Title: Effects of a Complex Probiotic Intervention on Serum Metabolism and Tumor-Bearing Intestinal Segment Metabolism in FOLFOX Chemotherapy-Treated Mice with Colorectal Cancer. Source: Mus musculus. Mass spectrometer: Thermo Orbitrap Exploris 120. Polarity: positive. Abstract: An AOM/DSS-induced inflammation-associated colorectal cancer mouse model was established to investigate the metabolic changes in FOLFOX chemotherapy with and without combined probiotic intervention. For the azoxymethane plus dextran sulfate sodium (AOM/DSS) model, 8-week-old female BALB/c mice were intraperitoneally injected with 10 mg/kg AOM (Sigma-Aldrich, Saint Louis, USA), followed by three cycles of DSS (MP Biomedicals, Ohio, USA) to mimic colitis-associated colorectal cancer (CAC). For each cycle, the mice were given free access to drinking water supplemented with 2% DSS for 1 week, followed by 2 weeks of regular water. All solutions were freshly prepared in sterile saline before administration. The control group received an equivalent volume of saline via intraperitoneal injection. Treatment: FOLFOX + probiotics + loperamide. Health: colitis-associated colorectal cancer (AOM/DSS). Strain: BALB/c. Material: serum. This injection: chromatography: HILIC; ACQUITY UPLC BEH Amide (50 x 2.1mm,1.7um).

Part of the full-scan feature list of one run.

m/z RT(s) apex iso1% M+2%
716.024 70 4.5e5 - -
84.081 70 3.7e5 - -
739.987 70 3.0e5 - -
181.999 70 2.1e5 - -
74.098 70 1.9e5 - -
562.525 70 1.9e5 - -
197.973 70 1.7e5 - -
286.044 70 1.6e5 - -
364.084 70 1.4e5 - -
120.056 70 1.3e5 - -
735.993 71 1.0e6 - -
343.005 71 4.1e5 - -
290.002 71 2.5e5 - -
291.038 71 2.0e5 - -
722.533 71 1.9e5 - -
205.075 71 1.8e5 - -
338.060 71 1.7e5 - -
183.996 71 1.6e5 - -
884.537 71 1.5e5 - -
733.996 72 1.3e6 - -
737.990 72 7.2e5 - -
730.002 72 6.3e5 - -
300.120 72 6.2e5 - -
345.002 72 3.2e5 - -
708.073 72 3.2e5 - -
871.576 72 2.2e5 - -
194.070 72 2.2e5 - -
563.523 72 2.1e5 - -
362.974 72 2.1e5 - -
711.004 72 1.9e5 - -
1114.085 72 1.8e5 - -
196.067 72 1.8e5 - -
716.556 72 1.7e5 - -
343.295 72 1.4e5 - -
888.087 72 1.3e5 - -
566.075 72 1.3e5 - -
181.037 73 2.3e6 - -
721.055 73 2.1e6 6 -
247.092 73 1.9e6 12 -
115.050 73 1.7e6 - -
551.061 73 1.6e6 - -
550.062 73 1.1e6 - -
817.076 73 9.9e5 - -
1193.093 73 8.9e5 - -
662.060 73 8.4e5 - -
232.043 73 7.3e5 - -
339.047 73 7.3e5 - -
495.062 73 7.2e5 - -
1112.588 73 6.3e5 90 106
1191.095 73 6.2e5 - -
447.051 73 5.4e5 - -
815.078 73 4.4e5 - -
234.040 73 3.9e5 - -
229.082 73 3.8e5 - -
1034.081 73 3.5e5 - -
211.071 73 2.8e5 - -
449.048 73 2.2e5 - -
1189.099 73 2.2e5 - -
654.072 73 2.1e5 - -
88.064 73 2.1e5 - -
564.522 73 2.0e5 - -
471.556 73 2.0e5 - -
666.055 73 1.9e5 - -
868.082 73 1.9e5 - -
610.055 73 1.9e5 - -
723.531 73 1.8e5 - -
392.051 73 1.7e5 - -
929.073 73 1.6e5 - -
551.561 73 1.6e5 - -
925.079 73 1.6e5 94 -
981.575 73 1.6e5 - -
141.067 73 1.6e5 - -
870.578 73 1.5e5 - -
710.570 73 1.4e5 - -
97.028 73 1.4e5 - -
71.037 73 1.0e5 - -
553.058 73 2.5e6 - -
499.056 73 2.4e6 7 76
391.053 73 2.2e6 - -
554.057 73 2.1e6 - -
393.050 73 2.0e6 - -
874.073 73 2.0e6 89 68
497.059 73 1.9e6 6 -
873.075 73 1.9e6 - -
821.070 73 1.5e6 - -
442.059 73 1.5e6 - -
871.077 73 1.2e6 - -
605.062 73 1.1e6 62 108
389.056 73 9.8e5 - -
823.067 73 9.3e5 - -
870.079 73 8.5e5 - -
78.786 73 8.3e5 - -
980.080 73 7.4e5 - -
445.054 73 7.0e5 - -
556.054 73 6.7e5 36 28
603.065 73 6.1e5 57 -
230.046 73 6.1e5 - -
419.552 73 5.1e5 - -
1111.590 73 5.1e5 - -
397.044 73 3.9e5 - -
